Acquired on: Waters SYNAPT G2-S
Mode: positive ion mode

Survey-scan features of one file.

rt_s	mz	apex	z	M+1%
577	174.146	2.9e2	-	-
577	191.937	2.8e2	-	-
577	116.970	2.2e2	-	-
577	171.096	1.9e2	-	-
579	175.142	4.9e2	-	-
579	185.110	3.9e2	-	-
579	461.182	3.8e2	-	-
579	195.907	3.6e2	-	-
579	179.058	3.0e2	-	-
579	331.212	2.9e2	-	-
579	137.089	2.5e2	-	-
579	153.086	2.5e2	-	-
579	123.073	2.4e2	-	-
579	140.063	2.3e2	-	-
581	500.391	5.5e2	-	-
581	149.054	4.1e2	-	-
581	265.140	4.0e2	-	-
581	232.887	3.5e2	-	-
581	491.294	3.0e2	-	-
581	194.159	2.0e2	-	-
582	233.077	6.1e2	-	-
582	228.192	4.0e2	-	-
582	483.162	3.1e2	-	-
582	131.079	3.1e2	-	-
582	339.346	2.2e2	-	-
583	175.144	5.6e2	-	-
583	230.886	5.5e2	-	-
583	266.151	5.3e2	-	-
583	309.204	2.8e2	-	-
583	99.954	2.4e2	-	-
583	114.965	2.2e2	-	-
583	145.029	1.9e2	-	-
583	107.041	1.6e2	-	-
585	235.167	5.2e2	-	-
585	92.959	4.3e2	-	-
585	211.127	4.2e2	-	-
587	163.106	3.6e2	-	-
587	203.102	3.3e2	-	-
587	267.154	3.0e2	-	-
587	181.103	2.2e2	-	-
587	358.171	1.4e2	-	-
588	337.213	4.7e2	-	-
588	207.171	3.5e2	-	-
588	133.923	1.9e2	-	-
588	101.053	1.6e2	-	-
588	167.983	1.5e2	-	-
590	285.239	6.1e2	-	-
590	229.065	4.3e2	-	-
590	265.178	3.8e2	-	-
590	190.927	3.7e2	-	-
590	177.158	2.0e2	-	-
593	237.143	5.5e2	-	-
593	293.108	2.5e2	-	-
593	274.171	2.3e2	-	-
593	225.144	2.1e2	-	-
595	397.167	6.0e2	-	-
595	313.198	4.5e2	-	-
595	156.884	3.6e2	-	-
595	81.062	3.5e2	-	-
595	240.023	2.6e2	-	-
596	109.094	5.4e2	-	-
596	189.159	5.3e2	-	-
596	233.074	5.1e2	-	-
596	147.111	3.6e2	-	-
596	251.124	2.9e2	-	-
596	207.133	2.5e2	-	-
596	216.124	2.3e2	-	-
598	279.156	3.8e2	-	-
598	155.066	3.5e2	-	-
598	313.907	2.6e2	-	-
600	285.298	3.5e2	-	-
600	341.196	3.1e2	-	-
600	291.193	3.0e2	-	-
600	277.141	3.0e2	-	-
600	289.140	2.7e2	-	-
600	239.160	2.5e2	-	-
600	123.073	2.0e2	-	-
602	249.144	5.0e2	-	-
602	241.881	4.8e2	-	-
602	199.145	3.5e2	-	-
602	165.064	2.8e2	-	-
602	398.170	2.5e2	-	-
602	361.184	2.3e2	-	-
602	161.007	2.3e2	-	-
602	359.172	1.7e2	-	-
606	507.270	3.9e2	-	-
606	109.962	3.5e2	-	-
606	295.192	3.3e2	-	-
606	491.296	2.2e2	-	-
607	237.144	5.4e2	-	-
607	170.090	3.5e2	-	-
607	77.031	2.2e2	-	-
609	291.158	5.2e2	-	-
609	161.127	4.6e2	-	-
609	133.095	4.4e2	-	-
609	281.099	4.0e2	-	-
609	193.155	3.7e2	-	-
609	91.047	3.4e2	-	-
609	131.923	3.0e2	-	-
609	174.123	2.9e2	-	-
